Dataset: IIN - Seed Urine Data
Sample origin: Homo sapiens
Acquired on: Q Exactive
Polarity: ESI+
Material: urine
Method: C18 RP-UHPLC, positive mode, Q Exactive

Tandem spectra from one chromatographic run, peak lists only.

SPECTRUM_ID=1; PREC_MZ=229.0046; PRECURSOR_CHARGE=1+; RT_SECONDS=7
201.0097=58
186.9830=15
184.9646=10
182.9995=6
168.9719=7
158.9880=100
157.9917=5
151.0390=5
147.1166=5
142.9431=6
141.9586=7
70.0656=4
$$$$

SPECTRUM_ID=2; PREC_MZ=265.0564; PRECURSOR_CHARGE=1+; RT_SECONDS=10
210.0045=4
205.0242=14
181.0129=14
177.9669=9
163.0025=100
144.9919=32
135.0078=6
130.0499=5
116.9970=7
102.9701=4
98.9865=6
84.9597=15
61.0400=4
$$$$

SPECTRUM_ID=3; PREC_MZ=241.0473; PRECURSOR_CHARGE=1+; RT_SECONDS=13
199.0256=55
198.0294=10
181.0596=22
181.0150=45
180.0632=17
180.0191=8
179.0624=52
163.0492=40
162.0529=30
161.0519=100
157.0040=26
156.0077=4
145.0386=4
143.0412=9
138.9934=23
137.9972=4
120.0436=3
119.0301=5
118.0461=7
$$$$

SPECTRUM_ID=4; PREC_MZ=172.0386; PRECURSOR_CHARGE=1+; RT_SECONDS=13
168.0137=3
167.0329=32
166.0366=14
159.0094=4
149.0223=100
148.0261=49
147.0250=9
139.0380=38
138.0416=18
137.0406=7
131.0115=6
130.0165=8
121.0276=55
120.0310=27
119.0301=10
110.0793=4
103.0169=4
$$$$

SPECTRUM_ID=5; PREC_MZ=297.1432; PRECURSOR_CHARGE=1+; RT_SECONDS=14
239.1137=54
218.0388=3
200.0405=26
198.9968=3
193.1083=26
180.8929=9
178.0966=6
178.0585=100
177.0237=4
166.0972=7
164.9199=15
133.0367=4
$$$$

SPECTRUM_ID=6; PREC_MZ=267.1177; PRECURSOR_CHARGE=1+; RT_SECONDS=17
154.0586=56
136.0480=100
122.0711=6
82.9449=7
80.9479=15
$$$$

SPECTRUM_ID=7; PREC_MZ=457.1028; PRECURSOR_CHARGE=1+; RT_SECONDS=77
415.0814=21
398.0739=6
397.0710=51
353.0814=7
345.1122=5
327.1015=26
296.0543=4
278.0451=5
272.0443=5
255.0368=4
254.0335=100
236.0230=60
228.0545=20
218.0123=3
211.0472=4
210.0438=99
192.0330=32
$$$$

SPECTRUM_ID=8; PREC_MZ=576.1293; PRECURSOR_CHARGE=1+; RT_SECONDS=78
415.0813=30
398.0741=7
397.0707=74
353.0811=8
345.1127=5
327.1013=31
272.0436=6
255.0366=4
254.0334=100
236.0229=59
228.0543=20
218.0112=4
211.0469=4
210.0438=100
192.0330=33
$$$$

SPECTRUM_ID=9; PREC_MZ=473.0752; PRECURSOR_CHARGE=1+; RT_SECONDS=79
413.0414=8
343.0740=21
341.0569=5
340.0509=3
329.0526=5
328.0498=13
327.0417=4
326.0654=7
325.0631=100
310.0400=4
268.0425=5
251.0093=4
250.0271=15
226.0163=11
225.0320=17
208.0057=49
150.9843=5
118.0651=53
105.0335=13
$$$$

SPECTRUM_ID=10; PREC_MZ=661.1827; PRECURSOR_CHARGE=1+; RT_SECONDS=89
483.1266=3
482.1225=30
438.1336=10
321.0764=10
277.0858=68
260.0800=3
260.0567=3
259.0753=100
210.0427=5
206.0491=18
192.0338=6
160.0282=8
142.0177=7
134.0126=3
116.0019=9
$$$$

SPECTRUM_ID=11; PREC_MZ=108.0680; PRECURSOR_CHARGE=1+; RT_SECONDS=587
108.0684=100
81.0572=7
67.0420=12
66.0342=35
52.8985=5
$$$$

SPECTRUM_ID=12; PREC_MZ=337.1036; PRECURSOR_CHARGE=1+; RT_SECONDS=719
337.1041=100
308.9011=5
278.8468=4
277.0499=4
272.8660=6
250.9374=16
232.9283=24
213.9585=5
202.1072=7
178.9743=19
160.9644=11
138.9330=5
132.9696=7
123.1168=9
116.9743=6
84.9596=11
$$$$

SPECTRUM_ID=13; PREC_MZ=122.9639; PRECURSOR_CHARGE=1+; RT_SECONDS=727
88.0231=52
79.0180=100
70.0128=16
56.9652=33
$$$$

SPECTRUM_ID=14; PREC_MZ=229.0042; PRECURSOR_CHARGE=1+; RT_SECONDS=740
206.0101=16
201.0098=54
200.0141=4
188.0001=14
186.9820=12
186.9570=9
184.9651=11
182.9995=6
181.9508=19
163.9649=8
163.9404=28
158.9880=100
153.9562=4
151.0389=6
146.9613=11
145.9778=4
141.9587=13
128.9508=11
123.9459=4
105.9348=4
102.9718=4
83.0219=12
$$$$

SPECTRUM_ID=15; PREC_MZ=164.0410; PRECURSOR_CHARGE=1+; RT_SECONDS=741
164.0412=35
144.9921=4
141.0251=100
140.9723=8
139.9821=11
139.0294=7
138.9813=4
136.9855=5
135.0078=25
120.9812=7
119.9970=4
119.9754=7
118.9674=9
116.9971=15
116.9660=6
113.9640=5
102.9703=14
100.0758=5
98.9866=8
84.9598=55
61.0401=9
56.9651=4
$$$$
